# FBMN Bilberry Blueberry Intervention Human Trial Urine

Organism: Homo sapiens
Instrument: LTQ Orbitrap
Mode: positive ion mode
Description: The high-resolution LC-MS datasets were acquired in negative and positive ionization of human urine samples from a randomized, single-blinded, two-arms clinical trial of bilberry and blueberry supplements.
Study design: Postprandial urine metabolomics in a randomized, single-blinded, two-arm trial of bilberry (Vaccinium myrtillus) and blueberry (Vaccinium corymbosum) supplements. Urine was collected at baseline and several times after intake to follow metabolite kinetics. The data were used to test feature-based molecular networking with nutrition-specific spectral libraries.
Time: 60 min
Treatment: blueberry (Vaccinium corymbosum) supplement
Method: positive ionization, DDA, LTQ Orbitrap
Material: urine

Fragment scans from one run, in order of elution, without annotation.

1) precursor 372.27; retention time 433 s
175.15 (int. 100) 193.16 (int. 52) 341.06 (int. 37) 283.68 (int. 31) 151.15 (int. 25) 133.10 (int. 20) 200.44 (int. 20) 92.78 (int. 18) 193.54 (int. 16) 92.82 (int. 14) 262.82 (int. 14) 193.69 (int. 14) 343.27 (int. 14) 320.06 (int. 13) 129.57 (int. 13) 129.64 (int. 12) 92.87 (int. 11) 92.84 (int. 11)

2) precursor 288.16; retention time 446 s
204.07 (int. 100) 203.07 (int. 47) 69.69 (int. 17) 271.21 (int. 14) 85.28 (int. 14) 283.68 (int. 13) 69.66 (int. 13) 69.72 (int. 11) 92.75 (int. 10) 92.78 (int. 9) 193.65 (int. 8) 92.87 (int. 5) 243.17 (int. 5) 262.82 (int. 5) 143.02 (int. 5) 92.90 (int. 4)

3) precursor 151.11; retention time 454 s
133.10 (int. 100) 107.09 (int. 48) 54.25 (int. 37) 54.23 (int. 33) 54.26 (int. 33) 110.01 (int. 23) 69.67 (int. 22) 109.10 (int. 21) 54.30 (int. 17) 123.08 (int. 17) 93.07 (int. 15) 120.09 (int. 11) 94.89 (int. 9) 81.07 (int. 9) 91.05 (int. 8) 92.86 (int. 8) 105.07 (int. 6) 142.92 (int. 6)

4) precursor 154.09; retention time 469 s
135.07 (int. 100) 134.07 (int. 38) 136.08 (int. 17) 54.25 (int. 5) 54.27 (int. 5)

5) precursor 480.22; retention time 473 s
304.19 (int. 100) 341.07 (int. 21) 283.68 (int. 13) 467.23 (int. 12) 193.58 (int. 9) 270.19 (int. 8) 129.59 (int. 8) 352.90 (int. 8) 200.43 (int. 7) 120.08 (int. 7) 343.27 (int. 7) 129.66 (int. 7) 193.51 (int. 7) 129.55 (int. 6) 193.68 (int. 6) 193.64 (int. 6) 262.82 (int. 5) 409.28 (int. 5)

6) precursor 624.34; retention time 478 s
448.31 (int. 100) 606.33 (int. 71) 341.04 (int. 14) 467.26 (int. 9) 571.67 (int. 8) 283.68 (int. 8) 200.44 (int. 5) 270.20 (int. 5) 262.84 (int. 4)

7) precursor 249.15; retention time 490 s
231.14 (int. 100) 207.10 (int. 50) 163.15 (int. 16) 69.69 (int. 15) 175.15 (int. 12) 203.14 (int. 12) 92.78 (int. 12) 213.13 (int. 11) 85.28 (int. 11) 69.71 (int. 11) 121.06 (int. 10) 69.74 (int. 10) 69.67 (int. 9) 193.71 (int. 9) 129.57 (int. 8) 143.02 (int. 7) 92.88 (int. 7) 221.15 (int. 7)

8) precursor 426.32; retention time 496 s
373.27 (int. 100) 355.26 (int. 40) 341.08 (int. 38) 391.29 (int. 37) 283.68 (int. 21) 200.44 (int. 14) 193.62 (int. 14) 270.19 (int. 13) 193.55 (int. 12) 352.90 (int. 11) 409.29 (int. 11) 120.09 (int. 10) 199.57 (int. 10) 129.58 (int. 10) 129.60 (int. 9) 207.67 (int. 9) 343.29 (int. 9) 193.58 (int. 9)

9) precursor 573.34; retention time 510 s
257.23 (int. 100) 433.26 (int. 34) 341.11 (int. 18) 555.33 (int. 15) 571.68 (int. 12) 283.68 (int. 11) 477.28 (int. 11) 467.24 (int. 11) 193.70 (int. 8) 352.93 (int. 7) 270.21 (int. 7) 193.82 (int. 6) 343.28 (int. 6) 193.62 (int. 6) 200.43 (int. 5) 474.92 (int. 5) 262.82 (int. 5) 193.66 (int. 5)

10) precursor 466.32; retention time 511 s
406.18 (int. 100) 448.19 (int. 89) 297.12 (int. 68) 343.13 (int. 61) 285.12 (int. 60) 430.18 (int. 27) 388.17 (int. 26) 331.13 (int. 19) 306.13 (int. 14) 283.14 (int. 13) 341.12 (int. 11) 404.20 (int. 9) 422.21 (int. 7) 393.17 (int. 7) 283.68 (int. 7) 301.16 (int. 7) 299.14 (int. 6) 449.17 (int. 6)

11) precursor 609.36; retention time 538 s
591.35 (int. 100) 433.33 (int. 58) 415.32 (int. 37) 573.34 (int. 33) 341.11 (int. 26) 397.31 (int. 20) 283.68 (int. 17) 467.23 (int. 16) 200.43 (int. 10) 193.68 (int. 8) 193.64 (int. 8) 193.92 (int. 8) 193.84 (int. 7) 193.72 (int. 7) 199.57 (int. 7) 343.27 (int. 7) 262.82 (int. 7) 207.66 (int. 7)

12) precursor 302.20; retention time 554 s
130.05 (int. 100) 148.06 (int. 73) 284.19 (int. 39) 243.16 (int. 25) 283.68 (int. 21) 85.28 (int. 15) 227.00 (int. 14) 92.81 (int. 12) 193.68 (int. 11) 129.66 (int. 10) 200.43 (int. 9) 120.10 (int. 9) 92.87 (int. 9) 262.82 (int. 9) 270.21 (int. 8) 193.82 (int. 8) 239.35 (int. 7) 193.90 (int. 7)

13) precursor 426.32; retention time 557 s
373.27 (int. 100) 355.26 (int. 34) 391.28 (int. 11)

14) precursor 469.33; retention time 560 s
373.27 (int. 100) 355.26 (int. 33) 341.12 (int. 28) 283.68 (int. 15) 467.25 (int. 15) 200.43 (int. 10) 343.29 (int. 9) 270.20 (int. 9) 129.65 (int. 9) 352.91 (int. 8) 193.85 (int. 8) 193.77 (int. 8) 207.67 (int. 8) 193.71 (int. 7) 391.28 (int. 7) 262.83 (int. 7) 129.69 (int. 7) 193.62 (int. 7)

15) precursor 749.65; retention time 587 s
375.33 (int. 100) 341.15 (int. 40) 672.82 (int. 30) 283.68 (int. 28) 467.24 (int. 27) 571.71 (int. 27) 200.43 (int. 14) 262.82 (int. 14) 343.28 (int. 14) 270.22 (int. 13) 352.94 (int. 13) 409.33 (int. 11) 474.92 (int. 11) 480.39 (int. 10) 348.92 (int. 9) 320.24 (int. 8) 207.66 (int. 8) 341.04 (int. 8)

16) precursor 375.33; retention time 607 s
313.24 (int. 100) 211.21 (int. 22) 341.14 (int. 10) 283.68 (int. 9) 270.21 (int. 5) 200.43 (int. 5) 193.73 (int. 4) 92.82 (int. 4)

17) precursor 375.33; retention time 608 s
313.24 (int. 100) 211.21 (int. 22) 341.17 (int. 11) 283.68 (int. 9) 92.83 (int. 7) 343.28 (int. 6) 200.43 (int. 6) 270.21 (int. 5) 193.66 (int. 5) 262.83 (int. 5) 92.88 (int. 5) 120.09 (int. 5) 129.64 (int. 4) 193.78 (int. 4) 352.93 (int. 4) 199.57 (int. 4) 193.91 (int. 4)

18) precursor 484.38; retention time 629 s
467.36 (int. 100) 341.20 (int. 47) 283.68 (int. 34) 467.24 (int. 30) 270.22 (int. 20) 352.94 (int. 19) 200.43 (int. 19) 343.28 (int. 18) 262.82 (int. 17) 193.68 (int. 16) 129.65 (int. 16) 341.10 (int. 15) 129.70 (int. 14) 193.88 (int. 14) 409.33 (int. 13) 199.56 (int. 13) 193.72 (int. 13) 120.10 (int. 11)

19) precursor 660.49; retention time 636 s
643.46 (int. 100) 341.15 (int. 34) 571.67 (int. 23) 283.68 (int. 22) 467.26 (int. 21) 270.20 (int. 15) 200.43 (int. 14) 352.92 (int. 12) 193.80 (int. 11) 193.65 (int. 11) 193.83 (int. 11) 503.31 (int. 11) 193.70 (int. 11) 193.77 (int. 10) 343.29 (int. 10) 193.92 (int. 9) 193.71 (int. 9) 207.67 (int. 9)

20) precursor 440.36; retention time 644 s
423.33 (int. 100) 341.12 (int. 37) 283.68 (int. 21) 343.29 (int. 15) 200.43 (int. 13) 193.96 (int. 12) 193.77 (int. 11) 129.73 (int. 11) 193.88 (int. 11) 207.67 (int. 11) 193.75 (int. 11) 193.67 (int. 10) 262.83 (int. 10) 120.17 (int. 10) 239.53 (int. 10) 193.81 (int. 9) 129.66 (int. 9) 193.69 (int. 9)

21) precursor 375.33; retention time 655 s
313.24 (int. 100) 341.12 (int. 38) 283.68 (int. 27) 211.21 (int. 21) 193.95 (int. 20) 92.89 (int. 17) 200.43 (int. 14) 92.94 (int. 13) 193.78 (int. 13) 270.25 (int. 13) 93.00 (int. 13) 92.97 (int. 13) 129.77 (int. 12) 129.73 (int. 12) 343.27 (int. 12) 207.66 (int. 11) 199.57 (int. 11) 262.82 (int. 10)

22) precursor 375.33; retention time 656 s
313.24 (int. 100) 341.15 (int. 39) 211.21 (int. 33) 283.68 (int. 28) 353.15 (int. 26) 92.85 (int. 21) 92.87 (int. 21) 193.72 (int. 19) 200.43 (int. 17) 343.27 (int. 17) 193.80 (int. 17) 173.04 (int. 16) 92.96 (int. 15) 262.82 (int. 15) 193.91 (int. 14) 92.91 (int. 14) 199.57 (int. 13) 143.01 (int. 12)

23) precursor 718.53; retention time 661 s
701.50 (int. 100) 341.13 (int. 43) 672.81 (int. 31) 283.68 (int. 29) 467.23 (int. 27) 571.70 (int. 22) 200.43 (int. 16) 474.94 (int. 15) 343.27 (int. 15) 262.82 (int. 13) 193.90 (int. 12) 193.72 (int. 12) 270.22 (int. 11) 193.88 (int. 11) 287.26 (int. 11) 193.98 (int. 11) 199.56 (int. 10) 352.94 (int. 10)

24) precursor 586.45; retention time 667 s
569.43 (int. 100) 341.13 (int. 16) 571.65 (int. 11) 467.23 (int. 10) 283.68 (int. 10) 193.79 (int. 7) 352.91 (int. 7) 270.20 (int. 6) 415.25 (int. 6) 343.27 (int. 5) 200.43 (int. 5) 193.87 (int. 5) 193.81 (int. 5) 193.76 (int. 5) 287.26 (int. 5) 193.95 (int. 5) 480.35 (int. 5) 199.56 (int. 4)

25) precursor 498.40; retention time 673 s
481.37 (int. 100) 341.17 (int. 22) 283.68 (int. 15) 467.22 (int. 13) 193.74 (int. 10) 200.43 (int. 10) 270.20 (int. 9) 409.30 (int. 8) 352.91 (int. 8) 327.21 (int. 7) 262.82 (int. 7) 193.66 (int. 6) 129.65 (int. 6) 129.70 (int. 6) 474.95 (int. 6) 343.27 (int. 6) 193.84 (int. 6) 129.76 (int. 5)

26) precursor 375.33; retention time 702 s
313.24 (int. 100) 341.18 (int. 53) 283.68 (int. 29) 211.21 (int. 20) 352.90 (int. 20) 92.86 (int. 20) 270.19 (int. 19) 129.70 (int. 19) 92.84 (int. 18) 92.95 (int. 18) 200.43 (int. 18) 262.82 (int. 17) 193.74 (int. 15) 343.27 (int. 15) 193.85 (int. 14) 120.08 (int. 14) 92.89 (int. 14) 92.93 (int. 12)

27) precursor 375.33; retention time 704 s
313.24 (int. 100) 341.19 (int. 44) 283.68 (int. 28) 211.21 (int. 18) 200.43 (int. 17) 92.87 (int. 16) 193.93 (int. 15) 262.82 (int. 15) 343.28 (int. 14) 193.79 (int. 14) 129.75 (int. 13) 92.96 (int. 13) 92.89 (int. 12) 92.84 (int. 12) 129.81 (int. 11) 92.93 (int. 11) 199.56 (int. 11) 129.71 (int. 11)
